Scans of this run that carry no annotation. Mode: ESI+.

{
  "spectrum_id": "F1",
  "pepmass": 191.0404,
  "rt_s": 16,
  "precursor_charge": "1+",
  "peakList": {"191.041": 100.00,"173.030": 21.42,"62.982": 4.20,"80.948": 1.98}
}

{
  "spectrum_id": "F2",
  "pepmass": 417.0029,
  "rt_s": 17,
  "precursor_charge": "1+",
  "peakList": {"381.026": 100.00,"199.991": 29.39,"255.033": 11.53,"96.922": 9.84,"359.045": 8.60,"323.020": 5.86,"337.038": 5.86,"112.896": 4.49,"80.948": 4.48,"62.982": 4.48,"269.049": 4.22,"309.042": 2.82,"180.904": 2.66}
}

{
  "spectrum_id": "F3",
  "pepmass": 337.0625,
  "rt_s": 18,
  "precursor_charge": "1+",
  "peakList": {"337.062": 100.00,"204.025": 29.52,"132.003": 16.93,"279.057": 16.55,"203.077": 14.34,"175.046": 8.88,"138.053": 7.78,"247.067": 6.54,"233.051": 6.51,"217.057": 5.98,"146.019": 5.80,"178.009": 5.67,"221.088": 5.35,"160.035": 3.51,"62.982": 3.09,"261.046": 3.00,"164.030": 2.62,"221.053": 2.07,"235.067": 1.97,"80.948": 1.85,"182.043": 1.84,"189.061": 1.57,"72.081": 1.54,"293.071": 1.45,"103.985": 1.39,"265.065": 1.38,"134.019": 1.22,"190.009": 0.92,"174.014": 0.90,"203.040": 0.85,"70.065": 0.82,"104.992": 0.73,"191.077": 0.61}
}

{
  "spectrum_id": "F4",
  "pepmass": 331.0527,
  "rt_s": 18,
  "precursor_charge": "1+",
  "peakList": {"287.055": 100.00,"331.051": 91.99,"225.055": 73.29,"243.066": 67.43,"269.045": 38.96,"305.066": 36.43,"56.965": 32.13,"199.076": 27.42,"261.076": 15.45,"181.065": 14.31,"125.108": 11.50,"164.023": 11.16,"231.065": 9.29,"217.086": 9.06,"96.922": 8.65,"172.028": 8.55,"201.056": 8.03,"80.948": 7.04,"144.034": 6.67,"142.018": 6.56,"245.046": 6.26,"251.034": 6.07,"146.013": 5.94,"200.024": 5.87,"197.059": 5.83,"183.044": 5.79,"211.070": 5.66,"182.034": 5.32,"219.065": 4.91,"199.040": 4.50,"109.991": 4.42,"130.018": 4.31,"162.007": 4.24,"190.039": 4.22,"211.106": 4.21,"72.960": 4.20}
}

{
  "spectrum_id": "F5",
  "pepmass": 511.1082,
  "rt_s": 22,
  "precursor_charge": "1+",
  "peakList": {"331.046": 100.00,"287.056": 39.99,"243.066": 17.33,"225.055": 15.81,"269.046": 12.82,"305.066": 10.73}
}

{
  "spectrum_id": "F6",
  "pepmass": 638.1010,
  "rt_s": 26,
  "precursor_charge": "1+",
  "peakList": {"160.061": 100.00,"293.098": 53.17,"132.066": 31.57,"91.883": 11.53,"577.694": 6.06,"486.028": 5.80,"242.767": 5.50,"99.058": 5.26,"126.155": 4.76,"145.855": 4.69,"181.843": 4.52}
}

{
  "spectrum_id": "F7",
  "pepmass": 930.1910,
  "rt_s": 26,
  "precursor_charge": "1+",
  "peakList": {"293.099": 100.00,"160.061": 78.22,"132.066": 13.72,"448.292": 8.42,"142.183": 8.34,"660.886": 7.95,"165.829": 7.84,"96.046": 6.65,"225.878": 6.46,"198.097": 6.20}
}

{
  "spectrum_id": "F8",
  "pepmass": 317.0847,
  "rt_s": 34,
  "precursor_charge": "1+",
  "peakList": {"317.086": 100.00,"289.061": 16.91,"231.056": 10.91,"209.888": 5.88,"182.044": 5.66}
}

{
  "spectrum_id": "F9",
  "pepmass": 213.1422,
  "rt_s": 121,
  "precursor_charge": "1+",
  "peakList": {"213.142": 100.00,"145.043": 30.10,"195.132": 20.03,"129.048": 17.85,"197.111": 13.02,"131.027": 5.94,"202.900": 5.60,"175.121": 5.17,"119.151": 4.84}
}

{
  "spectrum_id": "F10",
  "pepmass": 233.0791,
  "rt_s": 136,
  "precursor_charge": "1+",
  "peakList": {"233.079": 100.00,"84.960": 12.12,"116.986": 6.75,"125.990": 6.07}
}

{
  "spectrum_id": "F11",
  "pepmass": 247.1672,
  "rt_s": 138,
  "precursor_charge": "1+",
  "peakList": {"124.087": 100.00,"212.015": 13.53,"203.011": 11.83,"160.060": 7.05,"203.132": 5.52,"212.765": 4.57,"76.891": 4.41,"157.955": 4.39,"107.016": 4.29}
}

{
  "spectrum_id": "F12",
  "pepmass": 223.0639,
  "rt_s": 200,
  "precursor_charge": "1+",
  "peakList": {"223.063": 100.00,"84.960": 71.19,"83.319": 21.30,"86.530": 20.75,"62.381": 20.73,"55.584": 20.26,"57.725": 18.10,"52.185": 17.30}
}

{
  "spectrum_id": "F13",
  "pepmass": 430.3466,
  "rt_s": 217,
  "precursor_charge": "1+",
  "peakList": {"359.289": 100.00,"377.299": 40.87,"358.283": 24.57,"341.280": 6.52,"217.190": 4.96,"323.267": 4.89,"245.155": 4.41,"163.141": 3.54}
}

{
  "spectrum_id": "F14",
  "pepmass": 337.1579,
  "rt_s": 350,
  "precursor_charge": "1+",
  "peakList": {"291.126": 100.00,"273.115": 69.29,"253.089": 19.32,"314.141": 18.02,"271.099": 17.96,"309.136": 11.31,"296.132": 10.99,"251.073": 9.60,"218.869": 7.06,"279.805": 5.00,"84.891": 4.95,"120.000": 4.82,"136.970": 4.68,"56.943": 4.48,"82.985": 4.39}
}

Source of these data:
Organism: Homo sapiens
Acquired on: Q Exactive
Study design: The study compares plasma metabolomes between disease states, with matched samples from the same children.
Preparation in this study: Plasma processed with Phree phospholipid removal kit (Phenomenex); Vanquish-Q Exactive, HESI positive mode; reverse phase C18 column, water-acetonitrile gradient with 0.1% formic acid.
Material: blood plasma
Method: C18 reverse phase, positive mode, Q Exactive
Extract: methanol-water 4:1
Clinical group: convalescent (healthy)
Dataset: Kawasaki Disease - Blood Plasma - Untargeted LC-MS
